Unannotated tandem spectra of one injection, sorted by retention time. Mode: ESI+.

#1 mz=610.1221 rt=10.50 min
m/z (Th): 553.8025; 553.3019; 554.2859; 600.8214; 526.3604; 397.3094; 468.3174; 467.8142; 285.2007; 601.3008; 490.3037; 498.3481; 489.7267; 510.3219; 224.1292; 558.2604; 554.7799; 212.0750; 461.7926; 558.8030; 581.3541; 425.2275; 257.1422; 398.3105; 508.3152; 475.7783; 518.8419; 300.0822; 601.7750; 555.2755; 368.2060; 527.3127; 524.3165; 544.7703; 544.2997; 511.1961
norm. int.: 100; 58; 53; 52; 25; 25; 17; 17; 15; 14; 13; 13; 12; 12; 12; 12; 12; 10; 9; 9; 9; 8; 8; 8; 8; 7; 7; 7; 7; 6; 6; 6; 6; 6; 6; 6

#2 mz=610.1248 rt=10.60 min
m/z (Th): 553.7916; 554.3116; 600.8204; 553.3744; 526.2449; 601.3286; 397.2623; 489.8095; 510.3109; 285.1551; 581.2634; 300.1617; 368.2237; 257.1158; 508.2767; 490.2890; 582.3783; 298.1036; 224.2304; 546.2731; 467.8367; 480.8810; 212.1049; 544.3019; 286.1037; 545.3157; 527.2897; 559.3900; 538.8042; 518.7640; 496.3044; 524.3549; 555.2620; 526.9915; 547.7203; 601.7289
norm. int.: 100; 34; 26; 24; 18; 17; 15; 14; 12; 11; 11; 9; 8; 7; 7; 7; 6; 6; 6; 6; 6; 6; 5; 5; 5; 5; 5; 4; 4; 4; 4; 4; 4; 4; 4; 4

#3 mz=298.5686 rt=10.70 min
m/z (Th): 279.1679; 278.0838; 214.2409; 282.1794; 179.0841; 280.0755; 241.2407; 179.9846; 197.1468; 281.2073; 243.2404; 275.7090; 189.7726; 279.8594; 187.1775; 109.1460; 183.1965; 223.0953; 215.0838; 268.3341; 153.0498; 139.0184; 256.2712; 251.1451; 137.1765; 127.1131; 147.1718; 233.0182; 201.0511; 186.8946
norm. int.: 100; 31; 11; 11; 11; 11; 9; 8; 6; 6; 6; 6; 5; 5; 5; 4; 4; 4; 3; 3; 3; 3; 3; 2; 2; 2; 1; 1; 1; 1

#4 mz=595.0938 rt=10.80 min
m/z (Th): 538.2960; 538.8145; 539.2867; 496.3500; 585.8099; 474.7777; 543.2739; 397.2759; 270.1343; 510.2587; 467.7770; 475.3089; 255.1751; 497.2352; 368.2531; 468.3097; 241.1816; 524.3668; 224.1515; 581.3550; 227.1325; 586.7251; 297.1146; 212.0728; 298.1137; 453.3114; 543.7700; 411.2503; 539.8680; 586.2809; 269.2814; 199.1293; 411.7343; 579.3362; 426.4397; 567.3236
norm. int.: 100; 85; 53; 49; 26; 26; 25; 23; 23; 20; 17; 17; 16; 16; 15; 15; 14; 13; 13; 12; 12; 12; 11; 11; 10; 9; 9; 9; 7; 7; 7; 7; 6; 6; 6; 6

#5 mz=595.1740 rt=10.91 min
m/z (Th): 538.8209; 538.3364; 496.3329; 539.3219; 467.8304; 474.7763; 510.3108; 397.2517; 581.3477; 224.1797; 543.2641; 475.3023; 585.8416; 270.1708; 497.2891; 368.2592; 586.3132; 212.0794; 468.3112; 524.3621; 255.1469; 453.3334; 398.2459; 298.2207; 199.1577; 227.1931; 511.3215; 241.1398; 425.3121; 269.0935; 531.7583; 567.4695; 369.2388; 529.3164; 299.2067; 411.0379
norm. int.: 100; 74; 50; 46; 21; 20; 20; 20; 17; 17; 17; 14; 14; 14; 13; 13; 13; 12; 11; 10; 10; 9; 9; 9; 8; 8; 7; 7; 7; 7; 5; 5; 5; 5; 5; 5

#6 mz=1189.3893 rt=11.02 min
m/z (Th): 1170.7808; 1171.7649; 1057.7252; 1058.7009; 1085.6877; 930.6564; 661.4467; 1076.6846; 637.4102; 931.6045; 1086.6753; 1157.6659; 524.2863; 934.6733; 792.4614; 1077.7480; 397.2980; 534.2761; 821.5737; 892.4556; 425.2710; 689.3595; 638.3935; 803.5714; 694.4907; 599.3093; 802.4761; 662.3554; 1089.7400; 435.3218; 1043.5261; 1129.7201; 1158.6725; 793.6158; 680.3552; 695.4298
norm. int.: 100; 77; 28; 21; 16; 11; 10; 9; 8; 6; 5; 4; 4; 3; 3; 3; 3; 3; 2; 2; 2; 2; 2; 2; 2; 2; 2; 2; 2; 1; 1; 1; 1; 1; 1; 1

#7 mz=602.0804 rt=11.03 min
m/z (Th): 545.3251; 545.8112; 573.3369; 510.3160; 546.2938; 592.7830; 467.8269; 488.2441; 241.1912; 574.3095; 550.3263; 581.3863; 341.2144; 298.1812; 397.2350; 511.3457; 406.2988; 482.3148; 468.3432; 425.3240; 550.8014; 538.3492; 593.8252; 275.1449; 284.1459; 269.1512; 593.2472; 212.1711; 481.8201; 368.2698; 270.1910; 546.7953; 224.1466; 524.3722; 551.2860; 415.2442
norm. int.: 100; 88; 86; 71; 47; 40; 34; 33; 32; 29; 27; 26; 26; 26; 25; 23; 21; 21; 21; 20; 20; 19; 18; 15; 15; 14; 14; 13; 13; 13; 12; 12; 12; 10; 9; 9

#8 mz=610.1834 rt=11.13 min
m/z (Th): 553.8259; 600.7937; 554.3213; 553.3303; 526.3056; 558.2715; 397.2254; 224.0418; 490.2496; 300.2057; 285.1349; 510.2775; 461.8089; 467.7740; 213.1491; 489.7816; 511.3177; 212.0719; 546.8159; 518.2849; 601.2755; 527.2383; 538.3463; 257.1533; 483.2764; 399.2355; 539.3952; 298.1999; 270.1328; 411.2878; 597.2969; 468.3023; 581.3007; 425.1769; 554.8562; 398.2782
norm. int.: 100; 44; 34; 27; 14; 14; 13; 11; 11; 10; 9; 9; 8; 6; 6; 6; 6; 6; 6; 6; 5; 5; 5; 5; 5; 5; 4; 4; 4; 4; 4; 4; 4; 3; 3; 3

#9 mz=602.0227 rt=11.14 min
m/z (Th): 573.3754; 545.8025; 583.3333; 510.2925; 545.2973; 406.2538; 574.2469; 488.2475; 341.1943; 481.7663; 467.7934; 593.2928; 592.8052; 546.3400; 224.1624; 241.1413; 397.1929; 550.8157; 538.2883; 275.1899; 388.2867; 269.0728; 212.0836; 425.2837; 582.3411; 573.0042; 511.2809; 242.2429; 368.2083; 581.2413; 567.2651; 538.7679; 427.2373; 524.2990; 340.8215; 482.2510
norm. int.: 100; 76; 54; 53; 47; 43; 31; 30; 25; 19; 18; 17; 16; 16; 15; 15; 13; 13; 12; 12; 11; 11; 11; 10; 10; 10; 10; 9; 9; 8; 8; 8; 8; 8; 8; 8

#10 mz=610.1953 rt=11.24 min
m/z (Th): 553.8038; 554.2820; 553.3169; 600.8203; 554.8024; 601.3114; 526.3398; 285.0935; 581.3121; 510.3149; 489.7562; 397.2411; 425.3395; 224.1344; 546.2567; 558.3260; 411.2819; 601.9004; 539.3499; 527.2703; 582.3489; 212.1306; 518.3398; 468.3635; 508.2897; 300.1605; 524.2896; 194.1252; 467.7354; 558.8019; 555.2932; 257.1425; 546.8279; 461.8149; 368.2519; 298.2709
norm. int.: 100; 78; 55; 55; 25; 24; 24; 20; 19; 14; 14; 14; 12; 11; 11; 11; 11; 10; 10; 10; 10; 8; 8; 7; 7; 6; 6; 6; 6; 6; 6; 6; 6; 6; 6; 6

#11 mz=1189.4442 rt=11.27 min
m/z (Th): 1170.8207; 1171.7544; 1057.7419; 1058.7396; 1085.6954; 930.5841; 637.4009; 661.3596; 425.2998; 1158.8625; 397.2975; 931.6100; 1157.7373; 1076.7583; 638.4684; 534.2853; 821.6025; 675.4016; 661.5669; 891.5454; 435.3113; 873.4902; 1086.7170; 676.4626; 1160.7104; 792.4867; 946.6692; 1075.7236; 1077.7812; 567.2717; 791.2759; 694.4500; 689.3768; 369.3065; 1089.7322; 934.4730
norm. int.: 100; 67; 28; 14; 12; 7; 7; 5; 5; 5; 5; 4; 4; 4; 4; 3; 3; 3; 3; 3; 3; 2; 2; 2; 2; 2; 2; 2; 2; 2; 2; 2; 2; 2; 2; 2

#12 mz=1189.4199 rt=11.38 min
m/z (Th): 1170.8203; 1171.7319; 1057.7363; 1085.7075; 1058.7117; 661.4191; 930.6348; 637.3920; 1158.8165; 1076.6837; 1157.7861; 1086.7343; 1075.7644; 397.2822; 425.2333; 524.3683; 821.5447; 931.5598; 638.4113; 662.3323; 689.3557; 675.5044; 792.4876; 623.4099; 934.6581; 803.5254; 567.3340; 695.3499; 1160.8035; 891.5654; 919.5140; 708.5409; 477.3011; 1159.8688; 525.3126; 694.5473
norm. int.: 100; 60; 25; 13; 10; 7; 7; 7; 6; 5; 5; 5; 5; 4; 4; 4; 4; 3; 3; 3; 2; 2; 2; 2; 2; 2; 2; 2; 2; 2; 1; 1; 1; 1; 1; 1

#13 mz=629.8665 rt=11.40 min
m/z (Th): 620.7779; 619.7899; 572.7428; 572.2441; 620.2736; 621.2574; 621.7546; 573.7719; 573.2488; 574.2501; 574.7322; 510.2277; 622.2772; 550.7404; 495.7589; 224.1655; 544.2405; 578.7903; 439.2131; 496.2324; 496.7698; 510.7222; 544.7081; 551.1995; 615.7110; 557.2167; 556.7169; 481.7319; 440.2233; 622.7679; 619.3218; 376.6805; 516.2089; 518.1917; 571.2986; 616.2319
norm. int.: 100; 86; 63; 62; 58; 52; 48; 35; 33; 21; 15; 15; 13; 13; 13; 11; 11; 11; 11; 11; 10; 10; 9; 9; 9; 8; 8; 8; 7; 7; 7; 7; 6; 6; 6; 6

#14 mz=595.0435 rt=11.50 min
m/z (Th): 538.8011; 496.3366; 585.7872; 538.3003; 510.2863; 543.2836; 467.8076; 586.2894; 474.7381; 298.1089; 497.2999; 255.1376; 468.3000; 212.0476; 539.3199; 524.3557; 270.1205; 539.8177; 581.2844; 224.1586; 269.1336; 562.3505; 227.1836; 383.2270; 425.3765; 411.3104; 397.2604; 543.7153; 354.2601; 531.2805; 511.2984; 503.8218; 529.3708; 256.1832; 398.1813
norm. int.: 100; 63; 56; 50; 50; 42; 30; 25; 24; 19; 19; 18; 18; 17; 17; 15; 14; 14; 14; 14; 12; 11; 10; 10; 10; 10; 10; 10; 10; 9; 9; 9; 8; 8; 8

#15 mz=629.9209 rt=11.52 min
m/z (Th): 620.7698; 620.2675; 619.7588; 572.7471; 621.2678; 573.7075; 572.2566; 621.7516; 611.4000; 510.2872; 574.2235; 573.2391; 224.0919; 495.7349; 578.2182; 550.6927; 622.2552; 496.2332; 439.2055; 566.2214; 440.2376; 544.2399; 564.2465; 551.2140; 619.2949; 496.7464; 511.2112; 575.2596; 574.7174; 512.1990; 616.7691; 565.3359; 516.1812; 497.2508; 613.3884; 544.7008
norm. int.: 100; 72; 67; 65; 59; 50; 48; 46; 45; 34; 30; 26; 20; 16; 16; 15; 12; 12; 12; 11; 11; 10; 10; 9; 9; 9; 9; 8; 8; 8; 8; 8; 7; 7; 7; 7

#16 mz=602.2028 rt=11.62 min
m/z (Th): 545.7986; 545.3292; 510.3284; 546.2908; 592.8289; 241.1733; 269.1604; 550.3269; 467.7888; 468.3192; 511.3147; 524.3485; 482.2943; 550.8235; 481.8060; 397.2589; 593.3220; 425.2788; 298.1795; 212.1360; 224.1467; 538.3486; 538.8131; 581.3401; 199.1440; 284.1053; 593.7852; 582.3345; 411.2530; 398.1820; 368.2606; 270.1697; 468.8029; 581.0892; 347.6953; 525.3927
norm. int.: 100; 80; 70; 56; 38; 34; 34; 27; 27; 21; 21; 17; 16; 15; 15; 14; 14; 13; 13; 12; 11; 10; 9; 9; 8; 8; 8; 8; 8; 7; 7; 7; 7; 7; 7; 7

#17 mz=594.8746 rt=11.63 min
m/z (Th): 467.7598; 496.3261; 510.3320; 585.8153; 538.7936; 538.3441; 539.2621; 298.1653; 511.2580; 460.8125; 270.2048; 543.3254; 468.2912; 383.2181; 241.1510; 199.1641; 474.8814; 581.3409; 475.2619; 586.3092; 354.2063; 425.2833; 397.1760; 586.8273; 227.0558; 269.0622; 323.3011; 224.1059; 531.2932; 467.2148; 524.3749; 497.3075; 255.0046; 284.2435; 567.3463; 539.7609
norm. int.: 100; 97; 80; 69; 65; 56; 40; 39; 37; 32; 29; 25; 25; 24; 24; 22; 22; 21; 20; 20; 19; 19; 17; 16; 16; 16; 16; 16; 16; 15; 13; 13; 12; 12; 12; 11

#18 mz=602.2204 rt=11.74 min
m/z (Th): 545.8081; 545.3131; 510.3002; 592.8152; 467.8053; 546.2714; 397.2671; 468.2890; 241.2073; 593.3083; 550.3285; 269.1484; 411.2662; 481.7997; 224.1986; 284.1807; 212.0892; 538.3176; 524.2986; 482.3338; 511.3296; 398.2850; 298.0709; 581.2795; 593.8295; 425.3060; 550.7864; 194.1365; 546.7688; 199.0666; 551.2826; 297.0954; 347.2031; 270.1802
norm. int.: 100; 58; 56; 31; 28; 28; 25; 22; 22; 20; 19; 18; 18; 17; 16; 15; 13; 13; 11; 11; 10; 10; 10; 10; 10; 10; 9; 9; 8; 8; 8; 7; 7; 6

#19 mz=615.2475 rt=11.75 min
m/z (Th): 597.3455; 415.2397; 587.3372; 598.2822; 556.8140; 557.3259; 556.3216; 604.3016; 315.2382; 603.7507; 561.2856; 547.3026; 557.8173; 406.2148; 355.2782; 271.1998; 416.2125; 553.3680; 492.7748; 493.2975; 221.1423; 547.8372; 561.7471; 275.1259; 588.4186; 500.8131; 509.3286; 436.7433; 309.1395; 483.7808; 549.7787; 604.7892; 316.0912; 327.1685; 558.3108; 371.2141
norm. int.: 100; 24; 23; 22; 17; 13; 11; 8; 8; 7; 7; 7; 6; 5; 5; 5; 5; 4; 4; 4; 3; 3; 3; 3; 3; 3; 3; 2; 2; 2; 2; 2; 2; 2; 2; 2

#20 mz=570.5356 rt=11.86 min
m/z (Th): 553.3394; 371.1797; 554.3365; 372.1485; 555.2689; 271.1274; 509.2368; 465.2937; 550.6528; 552.3588; 265.1272; 556.6813; 309.1124; 370.8704; 327.1081; 177.1430; 315.2637; 283.1106; 315.0294; 508.8489; 373.2660; 365.2032; 176.9538; 522.7120; 549.1813; 535.1055; 223.1190; 311.2996; 535.2749; 353.2723; 454.3534; 355.0776; 270.7552; 187.0690; 183.1529; 319.2431
norm. int.: 100; 27; 25; 8; 6; 4; 4; 3; 3; 3; 3; 3; 2; 2; 2; 2; 2; 2; 2; 2; 2; 2; 1; 1; 1; 1; 1; 1; 1; 1; 1; 1; 1; 1; 1; 1

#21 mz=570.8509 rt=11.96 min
m/z (Th): 553.3489; 371.2032; 554.2985; 295.1900; 550.7002; 508.7820; 509.2805; 552.3993; 372.1798; 323.1997; 552.8973; 271.2041; 510.3643; 278.1686; 309.0810; 555.4584; 465.3345; 314.9256; 296.2650; 374.1687; 272.0529; 521.2360; 556.6956; 425.3595; 397.2076; 551.6340; 448.2125; 260.0541; 331.2096; 316.2303; 301.2712; 283.0623; 523.4319; 551.2261; 524.1809; 179.1108
norm. int.: 100; 67; 37; 18; 16; 16; 16; 15; 11; 10; 9; 9; 8; 7; 6; 6; 5; 5; 5; 5; 5; 4; 4; 4; 4; 4; 4; 4; 4; 4; 4; 4; 4; 3; 3; 3

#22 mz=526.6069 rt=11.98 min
m/z (Th): 509.3015; 327.1712; 510.3197; 328.2341; 393.2148; 508.2538; 392.2674; 511.1423; 508.7027; 482.2006; 421.3262; 221.0516; 315.0963; 394.2731; 271.2030; 177.1104; 283.2249; 183.0752; 316.1501; 483.2389; 483.8038; 507.2258; 427.1405; 239.2241; 376.3348; 314.8996; 385.0783; 463.3881; 384.2574; 329.1472; 484.3558; 268.0907; 381.2111; 493.2722; 414.2894; 386.7091
norm. int.: 100; 50; 30; 7; 6; 4; 4; 4; 3; 3; 3; 3; 3; 3; 2; 2; 2; 2; 2; 2; 2; 2; 2; 2; 2; 2; 2; 2; 2; 1; 1; 1; 1; 1; 1; 1

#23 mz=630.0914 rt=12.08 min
m/z (Th): 620.7621; 619.7652; 621.7695; 621.2660; 572.7328; 620.3087; 415.2204; 573.7412; 510.2589; 224.1835; 572.2477; 573.2505; 511.2351; 495.7119; 574.2609; 611.4038; 517.2148; 610.4700; 439.1556; 550.7521; 566.1808; 622.2585; 619.2334; 566.7445; 622.7755; 496.1932; 575.8011; 608.7686; 523.7108; 416.2574; 518.2391; 414.9327; 574.7443; 567.7163; 551.2906; 615.6780
norm. int.: 100; 75; 59; 51; 43; 37; 36; 34; 30; 24; 22; 21; 19; 15; 15; 15; 14; 14; 10; 9; 9; 9; 9; 8; 8; 8; 7; 7; 7; 7; 7; 7; 7; 7; 7; 6

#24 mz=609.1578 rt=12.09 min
m/z (Th): 552.7913; 552.2946; 524.3719; 599.8160; 332.1324; 255.2041; 553.3411; 510.2820; 600.3361; 397.1555; 557.3039; 467.7914; 599.3254; 474.8625; 553.7720; 598.9869; 425.3554; 562.3389; 212.1016; 439.2504; 418.3148; 589.2554; 224.1118; 573.2738; 545.8528; 489.2876; 591.1708; 468.2624; 581.2692; 545.3525; 557.7883; 241.1430; 525.3561; 283.2181; 467.1981; 488.7945
norm. int.: 100; 86; 59; 45; 45; 44; 38; 30; 30; 25; 23; 22; 19; 19; 18; 18; 17; 16; 16; 16; 15; 15; 15; 15; 14; 14; 14; 13; 13; 12; 12; 11; 11; 11; 11; 10

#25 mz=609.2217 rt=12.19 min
m/z (Th): 552.8188; 553.3025; 510.3118; 524.3290; 599.8475; 552.3074; 488.8041; 589.3481; 397.2488; 557.3384; 474.8103; 578.3219; 591.2241; 545.3231; 255.1751; 468.3079; 489.3009; 283.1747; 425.2688; 269.1638; 194.1373; 525.3953; 411.2575; 573.3306; 212.0772; 496.3147; 199.1876; 545.8328; 557.8300; 241.2167; 598.1798; 467.7720; 368.2234; 579.2878; 517.3438; 553.7783
norm. int.: 100; 52; 29; 28; 28; 26; 26; 25; 25; 25; 24; 22; 21; 20; 20; 19; 18; 18; 17; 17; 16; 14; 14; 14; 14; 13; 13; 13; 12; 12; 12; 12; 11; 11; 11; 10

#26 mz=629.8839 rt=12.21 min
m/z (Th): 415.2294; 620.7820; 619.7994; 416.2136; 621.2970; 621.7672; 573.7383; 620.2853; 572.7828; 572.2244; 611.1795; 573.2876; 327.1926; 495.7000; 439.2458; 611.3453; 574.7689; 510.1717; 309.1781; 510.7219; 574.2817; 571.7577; 221.0447; 496.2567; 224.1190; 622.3131; 497.2955; 612.3576; 516.1691; 494.6916; 371.2049; 593.2644; 610.2842; 558.2485; 467.2296; 608.7892
norm. int.: 100; 26; 21; 20; 18; 18; 14; 14; 12; 11; 10; 10; 8; 8; 8; 7; 6; 6; 6; 6; 6; 5; 5; 5; 5; 5; 4; 4; 4; 4; 4; 4; 4; 4; 4; 3

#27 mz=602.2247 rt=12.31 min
m/z (Th): 545.7967; 583.2408; 467.7419; 545.3192; 585.3202; 415.1834; 592.8273; 510.2995; 546.3200; 483.3293; 567.4530; 223.1057; 594.3029; 524.3323; 417.3075; 481.7827; 511.2177; 551.3495; 556.3143; 397.2040; 584.1686; 298.1680; 398.2577; 557.3932; 582.2772; 546.7325; 468.2962; 327.1372; 309.2596; 482.2473; 562.2527; 269.1818; 429.3238; 593.7258; 565.2781; 383.1476
norm. int.: 100; 59; 57; 52; 48; 43; 39; 39; 39; 36; 27; 27; 26; 23; 23; 22; 22; 21; 21; 21; 20; 19; 19; 19; 19; 19; 19; 18; 18; 17; 17; 16; 16; 16; 16; 15

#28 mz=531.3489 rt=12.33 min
m/z (Th): 411.1497; 235.1351; 307.1022; 397.1151; 243.0386; 220.0823; 495.2585; 412.0730; 237.0914; 513.2665; 261.1121; 496.3554; 515.1962; 513.0372; 277.1061; 412.2497; 512.1918; 279.0138; 398.1478; 397.2862; 295.1053; 236.1028; 279.2245; 526.2094; 337.3010; 356.3031; 205.1139; 514.2102; 244.1760; 391.3662; 511.1554; 228.1802; 251.0573; 217.1270; 212.0346; 335.0920
norm. int.: 100; 86; 75; 66; 50; 33; 21; 19; 11; 11; 10; 10; 9; 9; 9; 8; 8; 8; 8; 8; 7; 7; 7; 6; 6; 6; 6; 5; 5; 5; 5; 5; 5; 4; 4; 4

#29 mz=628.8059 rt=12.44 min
m/z (Th): 611.3364; 415.2017; 612.3193; 335.2334; 317.2432; 610.3295; 333.1691; 613.4123; 285.1080; 316.2640; 473.3266; 512.3337; 329.2615; 462.0203; 609.2460; 349.2409; 295.0847; 353.1927; 521.2098; 590.8478; 499.2938; 371.1738; 479.2841; 581.2559; 410.3114; 447.3038; 336.0536; 610.7206; 607.2136; 620.7219; 221.1523; 574.1781; 457.2884; 537.2722; 420.2406; 296.1859
norm. int.: 100; 35; 21; 10; 7; 6; 6; 6; 5; 5; 5; 5; 4; 4; 4; 4; 4; 4; 3; 3; 3; 3; 3; 3; 3; 3; 3; 3; 3; 3; 3; 3; 3; 3; 3; 3

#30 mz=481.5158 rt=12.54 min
m/z (Th): 355.1957; 465.2734; 435.3329; 283.1447; 371.2042; 356.2571; 463.2795; 357.1972; 466.2953; 436.2920; 239.1265; 464.7904; 462.3074; 464.4076; 440.0097; 267.0711; 343.2102; 339.2404; 367.1584; 177.0916; 437.3249; 434.7973; 330.1630; 285.2444; 423.2905; 284.8753; 462.7679; 479.2901; 438.3416; 310.1428; 328.7454; 463.4439; 470.4890; 460.0024; 439.0839; 461.4555
norm. int.: 100; 87; 81; 62; 27; 23; 20; 17; 14; 13; 10; 8; 7; 7; 7; 6; 6; 6; 6; 6; 6; 5; 5; 5; 5; 4; 4; 4; 4; 4; 4; 3; 3; 3; 3; 3

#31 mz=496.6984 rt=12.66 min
m/z (Th): 479.3282; 480.2862; 283.1741; 478.4232; 477.3123; 481.3250; 461.3387; 451.3171; 439.3355; 284.1746; 177.1328; 285.2378; 381.2436; 459.1961; 197.1277; 357.1013; 449.1697; 433.3668; 312.3445; 353.1125; 434.7076; 455.2667; 435.3267; 382.2592; 293.1179; 467.2637; 176.1906; 450.2505; 457.5189; 328.2422; 443.2801; 452.0211; 313.2152; 415.1476; 409.2160; 341.2643
norm. int.: 100; 33; 32; 10; 6; 4; 4; 4; 3; 3; 2; 2; 2; 2; 2; 2; 2; 2; 2; 1; 1; 1; 1; 1; 1; 1; 1; 1; 1; 1; 1; 1; 1; 1; 1; 1

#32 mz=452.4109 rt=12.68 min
m/z (Th): 435.3123; 239.0956; 436.3477; 310.3408; 312.3620; 436.0922; 433.3513; 434.3360; 407.2624; 244.2202; 133.0961; 389.2446; 333.1425; 184.1862; 240.0568; 405.3127; 433.9571; 352.2950; 212.1833; 450.3343; 324.0779; 385.2299; 311.3702
norm. int.: 100; 23; 22; 10; 9; 7; 6; 4; 3; 3; 2; 2; 2; 2; 1; 1; 1; 1; 1; 1; 1; 1; 1

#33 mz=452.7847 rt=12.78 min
m/z (Th): 312.3724; 313.3858; 310.3838; 172.2199; 184.2273; 435.2585; 314.1857
norm. int.: 100; 21; 12; 7; 6; 2; 1

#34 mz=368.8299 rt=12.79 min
m/z (Th): 324.3947; 173.1157; 221.2011; 327.0264; 282.0373; 183.0531; 324.1775; 223.0531; 305.1155; 349.4035; 267.9954; 296.3031; 313.8330; 267.0043; 237.0843; 346.9496; 251.1160; 213.0838; 332.0529; 346.0957; 229.1467; 283.1775; 293.0839; 350.2710; 326.2097; 308.2719; 225.2720; 186.8969; 148.9889; 274.9269; 351.0520; 231.2698; 333.2078; 366.7048; 266.0482
norm. int.: 100; 83; 62; 59; 58; 58; 58; 56; 54; 51; 42; 42; 39; 37; 31; 30; 29; 26; 24; 23; 23; 22; 21; 20; 20; 17; 17; 16; 14; 14; 13; 12; 12; 6; 6

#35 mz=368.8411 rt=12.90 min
m/z (Th): 324.3277; 349.1240; 326.0966; 184.1934; 239.0532; 350.3591; 309.1483; 221.1470; 353.7409; 227.1426; 243.9594; 245.1592; 327.1022; 351.1608; 332.1780; 321.1484; 322.3041; 281.0844; 293.9282; 310.1484; 329.3773; 347.9590; 344.3707; 333.2714; 261.1716; 278.1155; 195.1907; 151.1470; 350.8075; 344.6837; 286.6951; 216.0678; 298.7510; 177.1469; 117.1210; 345.3661
norm. int.: 100; 28; 23; 16; 15; 14; 13; 12; 10; 10; 9; 9; 9; 9; 9; 8; 8; 8; 7; 7; 7; 7; 7; 7; 7; 7; 6; 6; 6; 6; 6; 6; 6; 6; 6; 5

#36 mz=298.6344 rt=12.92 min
m/z (Th): 280.0940; 279.1717; 228.8344; 268.2667; 181.9594; 255.2011; 125.0250; 175.0221; 261.1027; 169.1468; 257.0836; 281.2025; 212.9908; 181.0659; 119.0759; 184.2062; 185.0788; 278.2561; 264.3050; 149.0966; 211.0222; 270.1785; 241.0843; 170.8969; 179.9904; 239.2570
norm. int.: 100; 40; 39; 19; 18; 18; 16; 15; 13; 12; 12; 11; 11; 11; 11; 10; 9; 8; 8; 7; 7; 7; 7; 7; 7; 7

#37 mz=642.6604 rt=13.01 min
m/z (Th): 625.3536; 415.1959; 626.3694; 299.1429; 343.2056; 309.1506; 605.0704; 625.9723; 416.1877; 375.2485; 581.2972; 624.7065; 537.3604; 267.2018; 538.3300; 623.3201; 221.0834; 371.1951; 342.7131; 409.1517; 298.7803; 627.3853; 327.2253; 624.0681; 399.2232; 179.1078; 493.3393; 223.1182; 523.1152; 427.2279; 305.0225; 397.2862; 293.3238; 283.0645; 393.2816; 221.9801
norm. int.: 100; 25; 18; 9; 8; 6; 6; 5; 4; 4; 4; 3; 3; 3; 3; 3; 3; 2; 2; 2; 2; 2; 2; 2; 2; 2; 2; 2; 2; 2; 2; 1; 1; 1; 1; 1

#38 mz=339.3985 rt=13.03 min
m/z (Th): 321.3105; 303.3229; 227.1359; 241.2382; 213.1448; 255.2340; 269.1747; 223.2196; 237.2408; 149.0959; 254.9811; 163.1124; 322.3910; 251.2938; 209.0997; 199.1812; 279.2333; 283.2360; 143.1046; 153.1659; 265.2249; 191.1243; 135.1078; 137.1417; 219.1786; 304.2172; 177.1206; 151.0105; 139.0954; 247.2587; 185.0957; 127.0013; 204.9348; 321.9152; 171.1225; 167.0681
norm. int.: 100; 28; 14; 11; 9; 6; 6; 6; 5; 5; 4; 4; 4; 4; 4; 4; 3; 3; 3; 3; 3; 3; 3; 3; 2; 2; 2; 2; 2; 2; 2; 2; 2; 2; 2; 2

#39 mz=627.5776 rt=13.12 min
m/z (Th): 609.3709; 610.3361; 275.1186; 333.2177; 591.3374; 439.3435; 611.3383; 527.4092; 317.1653; 247.0815; 592.3593; 457.2939; 513.3562; 331.1463; 509.3006; 334.2277; 349.1901; 541.3633; 441.2404; 332.0716; 389.2355; 461.2503; 335.1769; 593.3374; 332.2715; 276.1576; 303.2107; 528.3101; 318.1841; 319.2081; 512.3179; 357.2198; 511.4307; 233.0213; 514.2284; 617.3035
norm. int.: 100; 30; 19; 18; 12; 9; 8; 8; 5; 5; 5; 5; 5; 4; 4; 4; 4; 4; 4; 3; 3; 3; 3; 3; 3; 2; 2; 2; 2; 2; 2; 2; 1; 1; 1; 1

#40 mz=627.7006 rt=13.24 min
m/z (Th): 609.3347; 610.3872; 333.1910; 335.2388; 275.1130; 301.2141; 277.1541; 611.3881; 461.2378; 317.1838; 513.1683; 527.2390; 591.3418; 529.2775; 415.2058; 332.2949; 331.2003; 515.3492; 311.2067; 593.4163; 276.0601; 349.1417; 592.3334; 514.2251; 283.1841; 541.2837; 246.9986; 608.4068; 599.3689; 439.3784; 543.2917; 511.3397; 528.2968; 509.2498; 441.2177; 401.1962
norm. int.: 100; 32; 23; 21; 19; 15; 12; 12; 10; 10; 9; 8; 8; 8; 8; 7; 6; 6; 5; 5; 5; 5; 5; 5; 5; 5; 5; 5; 5; 4; 4; 4; 4; 4; 4; 4

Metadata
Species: Fungi
Mass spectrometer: amaZon X
Preparation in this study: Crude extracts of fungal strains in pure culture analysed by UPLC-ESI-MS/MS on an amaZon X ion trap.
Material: crude extract of pure fungal culture
Method: UPLC-ESI-MS/MS, amaZon X
Setting: root endosphere isolate
Data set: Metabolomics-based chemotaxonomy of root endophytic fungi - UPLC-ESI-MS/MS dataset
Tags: Endophytes, Fungi
Repository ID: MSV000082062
